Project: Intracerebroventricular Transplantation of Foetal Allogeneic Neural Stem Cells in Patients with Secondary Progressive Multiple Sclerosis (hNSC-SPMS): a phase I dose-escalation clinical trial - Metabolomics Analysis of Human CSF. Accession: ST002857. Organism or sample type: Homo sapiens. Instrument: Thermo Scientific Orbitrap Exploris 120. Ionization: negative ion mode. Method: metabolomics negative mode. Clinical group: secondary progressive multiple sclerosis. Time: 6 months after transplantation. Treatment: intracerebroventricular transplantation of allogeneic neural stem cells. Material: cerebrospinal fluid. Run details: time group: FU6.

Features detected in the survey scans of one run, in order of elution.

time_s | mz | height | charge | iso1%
184 | 127.897 | 6.9e4 | - | -
184 | 669.121 | 8.6e5 | 1 | 56
184 | 751.127 | 2.5e5 | - | -
184 | 600.078 | 2.5e5 | - | -
184 | 579.070 | 2.4e5 | 1 | 55
184 | 535.153 | 1.1e5 | - | -
184 | 277.184 | 1.1e5 | - | -
184 | 171.103 | 7.5e4 | - | -
185 | 728.104 | 1.1e5 | - | -
185 | 376.279 | 7.5e4 | - | -
185 | 391.315 | 6.3e5 | - | -
185 | 431.033 | 2.0e5 | 1 | 21
185 | 377.290 | 1.1e5 | - | -
185 | 465.144 | 8.3e4 | - | -
185 | 291.200 | 6.5e4 | - | -
185 | 242.060 | 6.4e4 | - | -
185 | 844.607 | 2.7e5 | - | -
185 | 523.133 | 2.2e5 | - | -
185 | 121.030 | 9.7e4 | - | -
185 | 516.391 | 6.9e4 | - | -
185 | 71.014 | 6.7e4 | - | -
185 | 84.951 | 6.4e4 | - | -
185 | 91.022 | 7.0e5 | - | -
185 | 136.863 | 3.0e5 | - | -
185 | 523.062 | 1.9e5 | 1 | 36
185 | 509.118 | 9.4e4 | - | -
185 | 138.860 | 8.6e4 | - | -
185 | 403.325 | 6.8e4 | - | -
186 | 221.121 | 6.7e5 | - | -
186 | 149.061 | 8.1e4 | - | -
186 | 366.221 | 7.4e4 | - | -
186 | 846.620 | 7.0e4 | 1 | 50
186 | 299.099 | 3.5e5 | - | -
186 | 446.139 | 1.4e5 | - | -
186 | 745.118 | 1.3e5 | - | -
186 | 792.576 | 1.0e5 | - | -
186 | 520.394 | 9.2e4 | - | -
186 | 241.217 | 8.5e4 | - | -
186 | 447.136 | 8.4e4 | - | -
186 | 806.105 | 8.0e4 | - | -
186 | 372.294 | 7.4e4 | - | -
186 | 134.047 | 6.6e4 | - | -
186 | 377.299 | 6.2e4 | - | -
186 | 857.093 | 1.3e6 | 1 | 62
186 | 126.905 | 6.0e5 | - | -
186 | 78.919 | 4.6e5 | - | -
186 | 803.106 | 3.0e5 | - | -
186 | 116.972 | 1.7e5 | - | -
186 | 781.094 | 1.5e5 | 1 | 54
186 | 746.118 | 1.2e5 | 1 | 52
186 | 731.067 | 1.4e6 | 1 | 65
186 | 141.017 | 1.3e6 | 1 | 5
186 | 391.306 | 8.3e5 | - | -
186 | 821.117 | 6.3e5 | 1 | 75
186 | 242.176 | 3.4e5 | - | -
186 | 884.112 | 2.8e5 | 1 | 67
186 | 87.009 | 1.9e5 | - | -
186 | 701.594 | 1.3e5 | - | -
186 | 465.307 | 1.2e5 | - | -
186 | 939.052 | 1.0e5 | 1 | 63
186 | 240.077 | 9.7e4 | - | -
186 | 171.139 | 6.7e4 | - | -
186 | 357.014 | 6.4e4 | - | -
186 | 375.025 | 6.2e4 | - | -
187 | 224.028 | 8.8e5 | 1 | 11
187 | 385.118 | 6.3e5 | 1 | 22
187 | 445.139 | 5.9e5 | - | -
187 | 305.197 | 5.4e5 | 1 | 11
187 | 155.002 | 5.2e5 | - | -
187 | 371.066 | 4.2e5 | 1 | 24
187 | 519.391 | 2.9e5 | - | -
187 | 593.373 | 2.3e5 | 1 | 39
187 | 157.123 | 1.7e5 | - | -
187 | 241.039 | 1.5e5 | - | -
187 | 217.854 | 1.4e5 | - | -
187 | 351.203 | 1.4e5 | - | -
187 | 160.937 | 1.3e5 | - | -
187 | 505.052 | 1.2e5 | - | -
187 | 201.957 | 1.1e5 | - | -
187 | 103.004 | 1.1e5 | - | -
187 | 463.096 | 9.4e4 | - | -
187 | 421.095 | 9.2e4 | - | -
187 | 389.077 | 8.6e4 | - | -
187 | 172.958 | 7.9e4 | - | -
187 | 158.912 | 7.3e4 | - | -
187 | 367.270 | 7.1e4 | - | -
187 | 445.085 | 1.1e6 | 1 | 36
187 | 299.026 | 7.8e5 | - | -
187 | 374.044 | 4.2e5 | - | -
187 | 68.996 | 3.7e5 | - | -
187 | 375.042 | 2.5e5 | - | -
187 | 505.106 | 1.4e5 | - | -
187 | 365.164 | 1.3e5 | - | -
187 | 481.061 | 1.0e5 | - | -
187 | 301.023 | 1.0e5 | - | -
187 | 103.040 | 9.9e4 | - | -
187 | 366.222 | 9.0e4 | - | -
187 | 534.354 | 8.6e4 | - | -
187 | 392.318 | 8.4e4 | - | -
187 | 315.058 | 6.3e4 | - | -
187 | 491.359 | 3.1e5 | 1 | 25
187 | 467.315 | 1.6e5 | - | -
187 | 300.026 | 1.4e5 | - | -
187 | 465.073 | 1.2e5 | - | -
187 | 215.033 | 6.3e4 | - | -
187 | 129.019 | 6.3e4 | - | -
188 | 614.125 | 7.5e5 | 1 | 48
188 | 126.905 | 6.6e5 | - | -
188 | 551.130 | 6.3e5 | 1 | 42
188 | 521.101 | 2.8e5 | - | -
188 | 389.040 | 2.6e5 | - | -
188 | 519.104 | 2.3e5 | 1 | 41
188 | 392.309 | 1.9e5 | - | -
188 | 165.019 | 1.6e5 | - | -
188 | 449.294 | 1.4e5 | - | -
188 | 143.991 | 7.7e4 | - | -
188 | 449.061 | 7.1e4 | - | -
188 | 768.043 | 6.6e4 | - | -
188 | 769.041 | 6.6e4 | - | -
188 | 179.035 | 6.3e4 | - | -
188 | 536.381 | 1.8e5 | 1 | 37
188 | 599.526 | 1.2e5 | - | -
188 | 799.069 | 1.0e5 | 1 | 58
188 | 767.043 | 6.3e4 | - | -
188 | 161.914 | 2.0e5 | - | -
188 | 871.145 | 1.3e5 | 1 | 65
188 | 298.156 | 1.2e5 | - | -
188 | 393.296 | 1.0e5 | - | -
188 | 867.187 | 9.1e4 | 1 | 66
188 | 241.072 | 7.5e4 | - | -
188 | 647.127 | 6.6e4 | - | -
188 | 875.144 | 6.3e4 | - | -
188 | 595.102 | 8.9e5 | 1 | 52
188 | 631.078 | 8.3e5 | 1 | 52
188 | 658.097 | 2.4e5 | 1 | 48
188 | 180.034 | 1.5e5 | - | -
188 | 158.871 | 1.0e5 | - | -
188 | 721.128 | 9.7e4 | - | -
189 | 511.473 | 9.0e5 | 1 | 34
189 | 729.626 | 6.9e5 | 1 | 52
189 | 337.236 | 6.9e5 | 1 | 19
189 | 417.341 | 6.8e5 | 1 | 20
189 | 78.919 | 5.0e5 | - | -
189 | 275.054 | 4.8e5 | 1 | 10
189 | 533.455 | 4.7e5 | 1 | 36
189 | 495.318 | 3.4e5 | 1 | 36
189 | 313.192 | 2.5e5 | 1 | 22
189 | 167.837 | 1.8e5 | - | -
189 | 441.263 | 1.4e5 | - | -
189 | 323.220 | 1.3e5 | - | -
189 | 291.210 | 1.3e5 | - | -
189 | 395.151 | 1.1e5 | - | -
189 | 589.336 | 1.1e5 | - | -
189 | 421.148 | 1.1e5 | - | -
189 | 613.560 | 1.0e5 | - | -
189 | 807.603 | 1.0e5 | - | -
189 | 485.271 | 8.9e4 | - | -
189 | 723.126 | 8.6e4 | - | -
189 | 722.128 | 8.5e4 | - | -
189 | 535.099 | 7.4e4 | - | -
189 | 500.089 | 3.4e5 | - | -
189 | 311.296 | 2.3e5 | 1 | 20
189 | 561.438 | 2.0e5 | 1 | 38
189 | 343.171 | 1.9e5 | - | -
189 | 301.239 | 1.9e5 | - | -
189 | 717.356 | 1.4e5 | - | -
189 | 663.506 | 8.0e4 | - | -
189 | 113.989 | 6.6e4 | - | -
189 | 783.074 | 6.5e4 | 1 | 77
189 | 927.340 | 3.1e5 | 1 | 75
189 | 791.375 | 1.8e5 | 1 | 60
189 | 881.083 | 1.0e5 | - | -
189 | 349.055 | 8.0e4 | - | -
189 | 128.035 | 7.0e4 | - | -
189 | 734.096 | 1.2e6 | 1 | 57
189 | 789.035 | 6.0e5 | 1 | 73
189 | 883.082 | 9.2e4 | - | -
189 | 917.060 | 8.6e4 | 1 | 71
189 | 117.056 | 7.7e4 | - | -
189 | 143.035 | 6.5e4 | - | -
189 | 533.184 | 6.3e4 | - | -
190 | 731.121 | 1.2e6 | 1 | 55
190 | 717.105 | 3.1e5 | 1 | 59
190 | 524.135 | 7.2e4 | - | -
190 | 163.040 | 8.3e4 | - | -
190 | 242.176 | 4.2e5 | 1 | 12
190 | 157.123 | 2.0e5 | - | -
190 | 372.294 | 9.0e4 | - | -
190 | 902.522 | 7.3e4 | - | -
191 | 893.156 | 8.8e5 | 1 | 68
191 | 929.133 | 7.5e5 | 1 | 78
191 | 953.122 | 1.0e5 | 1 | 75
191 | 611.384 | 9.2e4 | - | -
191 | 130.957 | 7.3e4 | - | -
191 | 141.017 | 1.2e6 | 1 | 5
191 | 595.156 | 1.2e6 | 1 | 48
191 | 445.085 | 1.0e6 | 1 | 29
191 | 598.131 | 4.0e5 | 1 | 54
191 | 581.140 | 2.9e5 | 1 | 46
191 | 473.385 | 2.4e5 | - | -
191 | 956.151 | 2.0e5 | 1 | 75
191 | 425.185 | 1.3e5 | - | -
191 | 803.160 | 1.0e5 | - | -
191 | 342.178 | 7.8e4 | - | -
191 | 517.152 | 7.5e4 | - | -
191 | 526.109 | 7.3e4 | - | -
191 | 129.056 | 1.3e5 | - | -
191 | 367.270 | 9.0e4 | - | -
191 | 316.075 | 8.5e4 | - | -
191 | 465.307 | 7.7e4 | - | -
191 | 808.114 | 1.1e5 | 1 | 57
191 | 118.970 | 8.2e4 | - | -
191 | 755.641 | 7.9e4 | 1 | 77
192 | 595.102 | 3.6e5 | 1 | 42
192 | 781.095 | 3.1e5 | 1 | 63
192 | 377.236 | 2.7e5 | - | -
192 | 655.069 | 1.5e5 | 1 | 43
192 | 337.311 | 7.4e4 | - | -
192 | 516.391 | 7.2e4 | - | -
192 | 341.174 | 5.1e5 | - | -
192 | 611.544 | 4.9e5 | 1 | 43
192 | 745.118 | 3.7e5 | 1 | 67
192 | 363.252 | 1.3e5 | - | -
192 | 153.869 | 8.6e4 | - | -
192 | 521.334 | 6.3e4 | - | -
192 | 873.142 | 1.2e5 | - | -
192 | 631.078 | 9.1e5 | 1 | 50
192 | 373.045 | 8.5e5 | - | -
192 | 366.269 | 7.4e5 | - | -
192 | 65.015 | 5.0e5 | - | -
192 | 155.002 | 4.4e5 | - | -
192 | 641.107 | 8.6e4 | 1 | 56
192 | 266.151 | 7.2e4 | - | -
192 | 133.992 | 6.9e4 | - | -
192 | 240.081 | 6.9e4 | - | -
192 | 817.158 | 6.6e4 | - | -
193 | 365.218 | 6.8e5 | - | -
193 | 655.123 | 4.6e5 | - | -
193 | 857.093 | 4.6e5 | 1 | 75
193 | 656.123 | 3.4e5 | 1 | 45
193 | 374.044 | 2.0e5 | - | -
193 | 822.117 | 2.0e5 | - | -
193 | 617.482 | 1.1e5 | - | -
193 | 535.403 | 8.7e4 | - | -
193 | 884.111 | 8.6e4 | 1 | 68
193 | 824.115 | 8.3e4 | - | -
193 | 659.098 | 7.1e4 | - | -
193 | 685.116 | 2.3e5 | 1 | 67
193 | 821.117 | 2.2e5 | - | -
193 | 375.042 | 1.5e5 | - | -
193 | 222.125 | 7.9e4 | - | -
194 | 792.576 | 7.8e4 | - | -
194 | 136.892 | 8.3e5 | - | -
194 | 135.895 | 3.0e5 | - | -
194 | 119.933 | 8.5e4 | - | -
194 | 614.358 | 6.5e4 | - | -
194 | 639.557 | 2.8e5 | - | -
194 | 677.550 | 2.4e5 | 1 | 64
194 | 477.289 | 1.1e5 | - | -
194 | 613.541 | 3.3e5 | 1 | 55
194 | 443.242 | 2.3e5 | - | -
194 | 583.256 | 1.4e5 | - | -
194 | 653.459 | 1.1e5 | - | -
194 | 820.563 | 9.7e4 | - | -
194 | 190.885 | 6.7e4 | - | -
194 | 571.326 | 6.5e4 | - | -
195 | 400.307 | 7.5e5 | 1 | 22
195 | 377.004 | 7.4e5 | 1 | 25
195 | 587.339 | 6.3e5 | 1 | 34
195 | 509.064 | 4.3e5 | 1 | 26
195 | 731.121 | 2.7e5 | 1 | 59
195 | 641.573 | 1.5e5 | - | -
195 | 304.964 | 1.4e5 | - | -
195 | 455.232 | 1.3e5 | - | -
195 | 725.125 | 1.1e5 | 1 | 55
195 | 445.239 | 6.7e4 | - | -
195 | 657.139 | 4.2e5 | 1 | 42
195 | 567.088 | 2.3e5 | 1 | 47
195 | 539.093 | 2.0e5 | - | -
195 | 437.025 | 1.3e5 | - | -
195 | 746.138 | 1.2e5 | - | -
195 | 429.213 | 1.0e5 | - | -
195 | 654.462 | 1.0e5 | - | -
195 | 535.098 | 8.0e4 | - | -
195 | 729.069 | 1.1e6 | 1 | 58
195 | 789.035 | 6.6e5 | 1 | 56
195 | 670.121 | 2.3e5 | - | -
195 | 717.105 | 2.1e5 | 1 | 56
195 | 569.329 | 1.1e5 | - | -
195 | 701.164 | 1.0e5 | - | -
195 | 311.982 | 6.9e4 | - | -
195 | 705.097 | 1.2e5 | 1 | 53
195 | 727.074 | 8.6e4 | - | -
195 | 597.081 | 8.2e4 | - | -
195 | 136.893 | 6.7e4 | - | -
196 | 256.846 | 1.2e5 | - | -
196 | 216.854 | 6.5e5 | - | -
196 | 681.221 | 8.5e4 | - | -
196 | 214.859 | 8.2e4 | - | -
196 | 417.340 | 1.6e5 | - | -
196 | 823.115 | 1.4e5 | - | -
197 | 857.093 | 7.0e5 | 1 | 70
197 | 750.164 | 4.3e5 | - | -
197 | 821.116 | 2.0e5 | - | -
197 | 884.112 | 1.2e5 | - | -
197 | 687.167 | 6.8e5 | - | -
197 | 801.108 | 4.6e5 | 1 | 74
197 | 743.194 | 1.2e5 | - | -
197 | 160.911 | 8.1e4 | - | -
197 | 80.917 | 5.1e5 | - | -
197 | 92.022 | 4.6e5 | - | -
198 | 92.025 | 4.4e5 | - | -
198 | 167.045 | 3.3e5 | - | -
198 | 751.164 | 1.7e5 | - | -
198 | 803.106 | 8.1e5 | 1 | 72
198 | 956.151 | 4.8e5 | 1 | 81
198 | 93.001 | 4.4e5 | - | -
198 | 150.009 | 4.4e5 | - | -
198 | 639.128 | 4.1e5 | 1 | 61
198 | 136.863 | 3.6e5 | - | -
198 | 688.169 | 3.1e5 | - | -
198 | 701.594 | 2.2e5 | - | -
198 | 875.146 | 1.7e5 | - | -
198 | 642.108 | 1.5e5 | - | -
198 | 94.925 | 1.5e5 | - | -
198 | 100.934 | 1.1e5 | - | -
198 | 158.871 | 1.1e5 | - | -
198 | 153.869 | 1.1e5 | - | -
198 | 765.176 | 1.1e5 | - | -
198 | 285.083 | 9.9e4 | - | -
198 | 597.082 | 9.2e4 | - | -
198 | 92.022 | 1.4e6 | - | -
198 | 74.991 | 1.0e6 | - | -
198 | 93.019 | 8.9e5 | - | -
198 | 669.175 | 5.0e5 | 1 | 64
198 | 119.947 | 2.0e5 | - | -
198 | 135.971 | 1.9e5 | - | -
198 | 132.900 | 1.8e5 | - | -
198 | 226.062 | 1.7e5 | - | -
198 | 641.107 | 1.5e5 | - | -
198 | 317.055 | 1.4e5 | - | -
198 | 841.081 | 1.3e5 | - | -
198 | 158.912 | 1.2e5 | - | -
198 | 653.459 | 1.1e5 | - | -
198 | 93.019 | 9.4e5 | - | -
198 | 387.097 | 8.5e5 | 1 | 24
198 | 275.054 | 7.9e5 | - | -
198 | 299.099 | 4.3e5 | - | -
198 | 151.006 | 4.0e5 | - | -
198 | 359.084 | 3.2e5 | - | -
198 | 173.025 | 2.2e5 | - | -
198 | 243.053 | 1.2e5 | - | -
199 | 795.147 | 6.2e5 | 1 | 73
199 | 159.939 | 6.1e5 | - | -
199 | 670.121 | 6.0e5 | 1 | 44
199 | 669.121 | 6.0e5 | - | -
199 | 579.070 | 3.9e5 | 1 | 48
199 | 277.051 | 3.4e5 | - | -
199 | 316.057 | 3.2e5 | - | -
199 | 599.544 | 2.7e5 | - | -
199 | 652.159 | 2.5e5 | - | -
199 | 635.073 | 2.5e5 | - | -
199 | 658.121 | 2.4e5 | - | -
199 | 365.164 | 1.8e5 | - | -
199 | 735.144 | 1.7e5 | - | -
199 | 92.928 | 1.6e5 | - | -
199 | 112.955 | 1.1e5 | - | -
199 | 419.152 | 2.2e5 | - | -
199 | 169.834 | 1.2e5 | - | -
199 | 685.115 | 4.8e5 | 1 | 41
199 | 159.942 | 1.5e5 | - | -
199 | 125.900 | 1.4e5 | - | -
199 | 668.142 | 9.6e4 | - | -
199 | 447.064 | 4.6e5 | 1 | 39
199 | 491.091 | 3.8e5 | 1 | 33
199 | 523.062 | 3.6e5 | - | -
199 | 723.090 | 2.0e5 | - | -
199 | 135.042 | 1.4e5 | - | -
199 | 228.966 | 1.4e5 | - | -
199 | 160.943 | 1.3e5 | - | -
199 | 261.985 | 1.2e5 | - | -
199 | 423.074 | 8.1e4 | - | -
200 | 581.140 | 1.3e6 | 1 | 36
200 | 449.078 | 1.1e6 | 1 | 23
200 | 301.006 | 1.0e6 | - | -
200 | 374.044 | 7.9e5 | 1 | 13
200 | 375.042 | 7.0e5 | - | -
200 | 463.096 | 4.5e5 | - | -
200 | 519.104 | 4.5e5 | 1 | 47
200 | 433.066 | 3.5e5 | - | -
200 | 527.088 | 2.6e5 | - | -
200 | 93.021 | 2.1e5 | - | -
200 | 118.016 | 1.1e5 | - | -
200 | 293.179 | 1.0e5 | - | -
200 | 266.151 | 7.9e4 | - | -
200 | 216.854 | 5.4e5 | - | -
200 | 658.097 | 2.5e5 | - | -
200 | 659.098 | 2.0e5 | 1 | 57
200 | 500.090 | 1.7e5 | - | -
200 | 217.854 | 1.7e5 | - | -
